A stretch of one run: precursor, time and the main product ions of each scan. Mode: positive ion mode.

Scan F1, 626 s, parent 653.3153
138.176	4
161.028	6
184.067	27
185.068	5
205.035	5
237.061	5
239.049	4
254.926	4
255.066	4
256.069	4
281.118	5
283.134	5
293.113	5
311.133	4
337.175	5
353.178	10
354.179	5
367.188	7
368.197	4
447.152	4
541.189	4
581.258	4
597.248	13
598.245	7
598.370	4
637.311	8
651.428	4
653.313	100

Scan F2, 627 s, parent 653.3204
124.998	8
127.107	6
161.029	10
168.805	8
184.068	47
186.074	6
201.111	7
225.062	6
227.079	10
242.141	6
249.113	6
264.260	8
279.031	6
293.202	6
308.132	6
310.299	7
311.132	8
313.262	6
367.187	15
367.258	6
398.214	7
447.153	8
499.235	6
569.396	6
593.194	6
597.258	12
637.325	9
653.324	100

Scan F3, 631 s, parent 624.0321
289.942	1
291.938	1
331.953	2
351.959	2
393.971	3
413.976	2
415.971	3
455.986	2
457.987	1
475.993	4
477.989	6
540.005	13
541.004	2
558.017	4
622.030	100
624.031	2

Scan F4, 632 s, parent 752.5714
105.072	3
125.000	4
129.056	4
133.101	3
147.118	4
161.134	3
175.150	5
184.076	100
185.080	15
186.081	6
199.151	2
203.183	4
287.237	4
307.305	4
308.305	3
330.289	3
361.281	32
362.283	11
363.281	3
389.319	4
392.300	9
393.301	4
611.544	5
612.550	3
613.561	5
614.569	3
749.606	4
750.622	3

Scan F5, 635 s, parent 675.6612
97.098	2
109.098	3
111.114	3
114.089	4
121.098	3
123.114	2
128.104	3
135.113	5
139.108	2
142.119	3
149.129	6
156.134	3
163.144	3
170.150	2
177.159	2
184.166	3
212.196	4
226.212	3
240.226	3
254.243	3
268.257	3
303.298	14
304.300	4
321.308	21
322.311	5
338.335	100
339.338	22
340.340	3

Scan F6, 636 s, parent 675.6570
109.097	4
111.113	4
121.097	4
123.113	3
125.129	4
128.103	5
135.113	6
139.107	4
142.118	4
149.128	7
153.122	3
156.135	4
163.143	5
170.149	4
177.158	3
184.165	4
198.178	3
212.196	5
226.210	5
240.225	4
254.241	3
268.257	3
303.296	17
304.300	5
321.306	31
322.310	7
338.332	100
339.335	25

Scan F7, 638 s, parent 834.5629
138.050	2
146.975	21
163.105	2
168.057	2
184.065	100
185.069	7
186.073	2
204.078	3
293.271	2
465.214	2
609.291	2
629.521	4
630.524	2
649.483	4
650.494	2
651.505	19
652.510	5
652.572	4
653.522	3
655.467	9
668.355	2
773.478	3
775.493	13
776.497	7
776.562	3
779.446	4
832.548	5
834.562	23

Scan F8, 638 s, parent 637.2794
105.070	2
147.110	6
161.123	2
181.017	3
184.064	3
215.133	4
216.138	3
227.034	2
239.036	3
243.169	2
261.211	2
264.253	2
269.177	2
271.198	4
283.098	3
287.125	3
295.095	2
301.129	3
313.103	2
351.159	3
353.307	2
369.167	5
393.073	3
449.132	27
450.134	8
581.221	16
582.224	6
637.279	100

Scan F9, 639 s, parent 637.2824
118.081	2
147.110	11
161.127	2
162.066	2
184.066	10
187.065	2
189.159	5
213.058	2
215.134	2
220.064	2
239.041	4
243.161	2
244.721	2
253.182	2
269.114	3
271.194	6
272.206	3
287.129	3
295.096	2
314.117	2
357.232	2
369.173	3
393.073	5
449.131	30
450.135	5
581.223	14
582.225	3
637.283	100

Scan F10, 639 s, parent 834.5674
124.995	3
138.047	3
146.975	28
184.067	100
185.067	4
204.078	7
222.078	2
293.273	2
341.287	3
629.527	7
630.533	3
649.491	4
650.492	4
651.510	20
652.514	8
652.585	3
653.516	6
653.574	3
655.467	4
773.477	3
775.494	14
776.498	8
776.565	4
777.500	2
777.564	2
779.451	4
832.555	3
834.567	25

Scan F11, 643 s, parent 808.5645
104.105	1
124.997	2
146.978	27
184.069	100
185.073	3
186.073	1
603.522	7
604.525	4
605.530	1
625.502	16
626.505	7
627.511	3
749.493	13
750.492	8
751.498	2
808.564	18

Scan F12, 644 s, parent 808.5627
124.997	2
146.978	24
184.069	100
185.072	3
465.225	2
603.519	5
604.523	2
625.500	14
626.502	5
627.507	2
749.490	12
750.494	6
751.496	1
808.561	21

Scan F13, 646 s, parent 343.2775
46.005	3
94.069	3
96.075	3
98.981	8
104.103	5
124.106	3
124.996	22
125.091	2
149.128	3
166.058	6
167.994	3
175.152	3
183.092	2
184.068	100
185.075	7
185.104	2
186.074	3
186.242	3
202.053	3
219.162	2
234.223	3
236.233	4
241.235	3
256.263	4
257.263	2
259.105	3
264.261	63
265.265	15

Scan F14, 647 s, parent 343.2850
95.071	2
96.081	3
98.984	6
104.103	2
105.106	2
110.104	2
116.106	2
124.998	14
126.065	2
135.116	3
135.134	2
138.129	2
151.825	2
157.925	2
166.060	3
179.808	3
183.942	3
184.073	100
185.076	9
186.075	3
208.210	2
236.240	2
256.266	3
258.264	2
264.267	59
264.332	2
265.270	10
283.266	2

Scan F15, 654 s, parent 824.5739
104.109	3
124.999	3
146.982	5
184.073	100
185.077	7
186.078	1
204.083	2
305.980	5
306.984	2
341.304	2
506.353	1
603.537	2
627.530	2
637.537	2
639.496	5
640.494	2
641.510	16
642.512	7
683.593	2
763.488	3
765.498	9
766.502	5
767.504	2
806.568	2
807.558	1
822.573	3
822.631	2
824.573	11

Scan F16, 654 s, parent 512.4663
102.088	9
109.101	20
131.084	7
138.057	8
140.068	8
143.012	7
144.102	18
151.153	16
184.071	16
248.159	7
249.266	7
265.282	7
283.140	8
285.194	11
299.887	8
309.211	8
334.966	8
351.426	7
386.935	7
404.111	8
409.326	8
417.226	8
453.391	21
454.395	9
454.459	11
495.394	12
509.321	8
512.466	100

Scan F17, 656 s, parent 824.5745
124.999	1
146.981	5
184.072	100
185.076	6
186.076	2
204.085	3
264.265	2
305.979	4
341.307	2
481.233	1
603.531	4
638.478	1
639.495	7
640.492	2
641.509	18
642.512	8
643.512	3
683.592	1
763.487	4
764.494	2
765.504	12
766.500	6
767.506	2
806.565	3
808.580	2
822.557	2
822.631	2
824.573	10

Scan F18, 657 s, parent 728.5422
95.083	13
109.098	12
121.098	10
135.115	8
146.978	21
149.129	9
184.070	62
245.221	9
263.228	8
294.309	9
307.291	12
308.289	16
337.267	84
338.271	25
339.282	100
340.285	17
390.269	31
392.284	21
542.479	49
543.482	29
587.528	19
589.542	15
591.519	9
666.469	53
667.474	21
668.472	14
725.542	33
726.543	22

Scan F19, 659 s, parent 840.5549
124.997	2
146.978	7
184.070	100
185.072	6
376.105	2
528.330	3
569.407	8
570.408	3
639.484	5
653.536	2
654.535	2
655.477	4
655.555	3
656.484	2
657.494	10
658.496	4
693.395	10
694.406	5
752.468	16
753.471	5
754.465	2
763.468	2
779.470	4
780.473	2
781.490	2
822.545	2
838.542	3
840.554	4

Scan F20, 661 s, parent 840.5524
146.979	13
184.069	100
185.072	7
304.086	6
363.098	3
388.178	5
528.329	4
569.404	12
570.412	7
639.480	9
653.536	3
655.477	3
655.549	4
656.552	4
657.491	12
658.492	6
693.393	17
694.404	5
695.403	3
752.466	27
753.470	11
763.472	3
779.464	4
781.481	5
822.542	3
823.545	3
837.592	3
840.556	8

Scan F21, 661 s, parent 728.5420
109.098	2
124.997	2
146.979	3
184.069	100
185.071	6
247.235	2
292.294	2
294.306	2
305.280	2
307.291	5
308.290	3
337.267	26
338.270	5
339.281	25
340.286	3
390.269	3
392.282	6
520.500	2
542.481	6
543.482	4
587.528	4
588.534	2
589.542	5
666.472	5
667.472	2
668.472	2
725.543	3
726.539	2

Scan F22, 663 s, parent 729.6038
95.089	2
123.120	1
125.003	2
146.985	3
155.012	2
184.078	100
185.081	8
186.084	2
263.243	2
294.321	1
307.307	2
308.306	2
337.282	16
338.286	7
339.297	17
340.302	4
341.309	1
365.318	2
390.288	2
392.303	3
393.300	2
544.519	2
587.550	2
589.570	3
591.553	3
668.516	5
727.588	1
729.603	2

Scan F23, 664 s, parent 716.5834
95.087	1
125.003	4
184.077	99
185.080	2
247.247	2
248.252	2
252.274	21
253.277	3
254.254	2
264.275	100
265.277	20
266.285	3
272.264	5
282.285	15
283.287	5
296.263	2
506.506	8
507.510	4
518.505	24
519.509	12
520.517	5
521.521	2
536.516	21
537.517	8
538.523	2
577.533	3
698.573	6
699.578	3

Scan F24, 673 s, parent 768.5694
97.097	3
123.112	4
146.978	29
184.069	100
185.071	3
227.197	4
267.261	4
332.285	4
341.298	7
361.261	3
389.294	4
563.526	19
564.529	7
565.546	4
585.509	4
586.510	5
625.508	3
627.522	14
628.521	10
629.535	22
630.541	8
707.480	5
709.497	34
709.576	3
710.500	15
711.509	11
766.564	4
768.571	28

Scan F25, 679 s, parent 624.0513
289.950	1
331.963	2
351.968	1
391.986	1
393.982	4
413.987	3
415.984	3
456.000	3
476.004	4
478.001	5
540.022	13
541.022	2
558.032	5
559.029	1
622.047	100
624.052	3

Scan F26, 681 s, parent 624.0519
289.951	1
329.965	1
331.962	2
351.970	1
353.966	1
373.975	1
393.981	4
411.995	1
413.987	3
415.985	3
456.000	4
457.996	1
476.007	3
478.003	6
540.021	13
541.025	2
558.032	6
622.048	100
624.052	3

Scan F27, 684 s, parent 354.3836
91.055	2
102.095	7
107.088	2
109.105	2
115.970	2
116.873	2
125.005	4
139.020	2
144.140	2
145.970	2
159.016	2
172.183	2
180.177	2
184.079	17
185.083	2
186.191	4
200.209	2
205.204	2
230.148	2
256.266	4
257.277	2
264.273	7
273.160	2
283.885	2
284.303	44
285.307	13
286.318	2
354.384	100

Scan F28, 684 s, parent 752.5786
107.089	2
125.004	3
143.086	2
146.986	3
157.107	3
184.079	100
185.081	16
186.084	7
187.087	3
203.183	4
269.228	3
294.327	3
307.311	3
330.288	4
339.307	2
361.283	18
362.287	5
363.299	7
364.292	2
365.317	3
389.317	4
392.304	4
466.339	2
569.472	3
570.469	2
613.573	3
693.461	3
749.637	6

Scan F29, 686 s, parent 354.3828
69.919	2
93.893	2
96.086	3
98.992	3
102.093	5
111.080	2
116.111	2
125.004	4
127.010	2
142.124	4
149.133	3
153.128	2
157.022	3
158.162	3
184.078	15
185.078	3
197.113	3
214.217	2
233.749	3
254.224	2
257.158	2
264.275	9
265.273	2
284.302	39
285.307	8
294.133	2
295.188	2
354.383	100

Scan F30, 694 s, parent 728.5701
121.100	6
125.006	9
133.104	5
184.076	100
203.181	6
206.103	6
263.231	7
264.275	17
265.266	8
278.290	14
287.274	5
294.320	10
305.287	5
306.282	5
307.304	8
308.307	7
337.279	63
338.281	19
339.295	53
340.299	18
341.311	5
390.279	11
392.296	13
520.509	7
532.516	8
587.548	7
589.561	18
668.512	6

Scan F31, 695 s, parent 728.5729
91.056	5
109.101	6
121.103	7
123.117	5
135.121	5
139.115	5
146.985	6
184.077	100
185.076	5
263.244	6
264.271	13
265.259	5
265.282	5
294.324	5
305.289	5
307.303	10
312.328	6
313.279	5
337.279	56
338.283	20
339.297	58
340.303	10
390.288	6
391.209	5
392.298	9
532.516	7
589.569	17
668.504	7

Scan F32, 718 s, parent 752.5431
95.082	2
97.098	2
109.097	3
124.996	4
133.095	2
145.099	3
146.980	5
163.145	3
184.070	100
185.073	5
186.075	4
199.144	3
307.293	5
337.268	2
339.287	3
361.266	19
362.271	5
363.282	19
389.301	4
390.276	4
392.285	10
393.286	3
570.510	12
571.518	5
573.475	3
611.528	4
694.501	6
695.510	3

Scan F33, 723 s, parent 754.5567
107.087	2
125.001	4
135.121	3
146.985	36
184.077	100
185.080	4
237.225	2
294.324	3
361.281	13
362.283	5
363.295	11
364.295	3
389.314	6
392.301	5
393.302	3
549.501	12
550.502	6
570.538	4
571.481	16
572.484	4
611.553	3
612.560	3
613.570	2
694.530	4
695.477	11
696.481	6
697.483	2
754.551	20

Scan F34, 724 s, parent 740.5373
95.086	3
105.072	2
107.087	3
109.103	3
117.071	2
119.087	5
121.103	3
133.103	5
147.119	3
171.119	2
173.136	3
175.152	3
184.076	19
203.184	9
204.187	2
239.241	8
269.232	3
282.285	2
313.280	55
314.283	11
315.286	2
330.286	7
361.281	5
367.291	2
599.515	100
600.518	45
601.524	10
603.547	8

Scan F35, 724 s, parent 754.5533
105.072	2
109.104	2
121.102	2
123.117	2
125.000	2
146.985	16
163.147	2
184.077	100
185.083	3
269.234	2
307.305	6
308.310	2
361.280	14
362.284	5
363.297	12
364.297	2
389.312	5
392.300	4
393.306	2
466.338	2
549.497	3
550.500	2
571.482	9
572.480	2
611.547	2
613.567	2
695.473	6
754.551	6

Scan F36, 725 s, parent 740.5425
95.088	3
105.071	3
107.088	2
109.103	2
119.088	4
121.104	2
123.119	2
131.088	2
133.104	3
147.120	2
161.135	2
171.122	2
184.078	8
203.184	9
204.188	2
239.242	7
269.234	3
282.286	2
313.282	47
314.285	9
330.287	8
331.290	2
361.284	4
367.294	3
599.519	100
600.522	40
601.525	8
603.549	3

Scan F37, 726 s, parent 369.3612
95.087	23
105.072	29
107.089	14
109.103	45
119.088	25
121.104	12
133.105	25
135.120	41
145.105	10
147.121	100
148.124	10
149.136	21
159.120	21
161.136	64
162.140	9
163.150	12
173.136	11
175.152	31
189.169	18
201.169	15
203.185	9
215.185	18
217.199	9
229.201	11
243.217	9
259.248	9
287.281	8
369.360	37

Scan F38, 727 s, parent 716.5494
95.090	2
107.089	2
109.105	2
123.121	7
133.104	2
135.120	2
137.138	3
139.155	2
149.136	2
151.153	4
161.138	2
165.170	2
175.154	3
184.079	10
239.245	10
240.251	3
245.237	3
263.248	11
282.288	4
306.290	6
313.283	4
337.287	6
339.302	4
575.525	100
575.667	2
576.528	39
577.533	11
578.540	6

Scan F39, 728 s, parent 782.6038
98.987	2
104.110	3
125.004	17
166.069	3
184.085	100
185.084	51
186.085	6
496.358	3
526.348	1
782.602	30

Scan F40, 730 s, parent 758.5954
125.003	6
184.082	100
185.083	17
186.084	2
496.354	1
758.594	17

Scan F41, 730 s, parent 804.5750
91.055	1
105.073	1
125.002	2
146.986	28
147.988	1
164.026	1
165.166	1
171.119	1
184.079	100
185.080	3
240.246	1
313.283	7
415.228	1
441.253	1
478.343	2
489.250	3
490.260	1
599.520	7
600.521	6
621.504	43
621.616	1
622.508	18
623.509	2
745.501	20
745.589	1
746.505	11
747.510	3
804.574	27

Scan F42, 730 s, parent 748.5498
95.087	7
107.088	5
109.104	4
119.089	8
121.104	6
131.090	4
161.135	5
184.079	100
185.081	5
186.084	4
201.172	4
265.260	7
266.290	8
267.273	7
279.274	7
280.280	6
308.304	5
339.298	6
361.285	5
364.272	16
385.285	63
386.288	19
387.291	4
604.560	6
605.567	79
606.571	32
607.577	10
746.629	8

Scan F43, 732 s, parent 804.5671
125.003	2
146.984	14
184.077	100
185.079	5
313.279	3
489.253	2
599.514	2
600.515	1
621.497	15
622.499	7
745.492	9
746.492	5
747.500	1
804.564	11

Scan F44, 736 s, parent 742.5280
95.083	5
109.099	5
123.113	6
135.114	6
137.129	6
149.129	5
184.071	37
245.221	4
247.238	6
249.257	4
263.229	9
265.248	19
266.253	4
267.268	5
306.274	7
308.289	8
313.267	7
337.270	8
338.271	4
339.283	11
341.301	7
599.497	7
601.512	100
602.514	43
603.524	32
604.530	9
605.542	74
606.547	4

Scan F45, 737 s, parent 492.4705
96.084	4
156.173	6
157.185	4
184.075	7
185.050	5
193.193	5
208.208	4
224.235	9
225.248	6
229.040	7
235.948	4
236.234	100
237.239	18
238.255	3
238.995	3
252.266	3
254.241	20
255.243	5
256.254	9
264.264	12
271.885	3
280.274	5
282.270	4
445.262	4
462.450	3
474.458	4

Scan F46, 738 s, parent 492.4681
100.070	4
109.101	3
163.113	4
170.180	4
179.036	3
184.075	4
224.237	7
225.109	4
225.229	4
225.268	4
236.233	100
237.236	16
238.745	4
243.173	5
252.260	4
254.242	21
255.247	11
255.288	5
256.260	8
264.276	4
265.261	6
281.292	4
282.279	4
307.262	5
334.128	4
438.833	4
462.448	3
474.458	4

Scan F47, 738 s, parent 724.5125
95.082	8
105.067	6
107.084	8
117.067	7
119.082	6
129.052	10
133.098	10
135.114	6
143.085	6
145.097	7
147.118	6
161.127	7
171.113	9
184.070	60
185.073	15
185.131	6
203.177	23
204.177	9
266.278	11
269.222	13
279.263	25
280.270	7
284.288	6
337.268	7
361.267	100
362.270	21
364.255	44
583.502	10

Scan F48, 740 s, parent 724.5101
95.082	7
105.067	5
107.083	4
119.080	7
121.099	5
129.052	5
129.065	5
133.098	7
135.111	4
145.099	4
171.114	4
184.069	38
185.073	4
189.157	6
203.174	14
266.278	13
267.281	5
269.220	6
279.261	17
287.231	4
330.273	6
361.266	100
362.267	23
363.273	5
364.252	26
365.255	8
438.286	4
583.494	10

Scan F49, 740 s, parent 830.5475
94.988	2
109.101	3
135.114	2
146.978	19
148.982	3
149.127	2
184.069	100
185.071	6
265.240	2
269.213	2
339.284	4
385.265	2
467.239	2
490.245	2
504.331	2
526.320	3
625.504	9
626.507	4
647.486	36
648.489	17
649.487	2
685.603	2
686.593	2
771.473	24
771.590	3
772.482	12
773.481	3
830.545	25

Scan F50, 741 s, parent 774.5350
95.083	4
105.069	3
121.098	3
123.119	5
131.083	5
133.100	3
135.114	5
145.097	3
164.002	3
184.071	100
185.074	11
287.266	3
292.297	3
339.288	6
340.292	3
385.268	34
386.270	8
390.271	10
478.315	3
629.541	4
630.546	10
631.557	22
632.563	9
633.517	4
633.573	6
634.568	9
635.522	3
772.619	4

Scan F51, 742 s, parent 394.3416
112.988	4
115.049	3
118.062	4
118.077	5
124.997	3
134.094	13
145.099	3
160.085	4
170.093	4
174.986	3
184.072	6
185.077	3
186.179	3
193.221	5
223.940	3
229.763	4
231.995	3
242.137	3
257.120	4
259.164	5
264.273	3
275.101	4
322.247	5
323.249	4
335.240	3
367.064	4
378.315	3
394.342	100

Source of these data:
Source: Homo sapiens
Instrument: maXis
Preparation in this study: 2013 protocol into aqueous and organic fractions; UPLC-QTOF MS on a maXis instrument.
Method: organic extract, maXis
Material: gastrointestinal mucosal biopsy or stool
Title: Human dataset
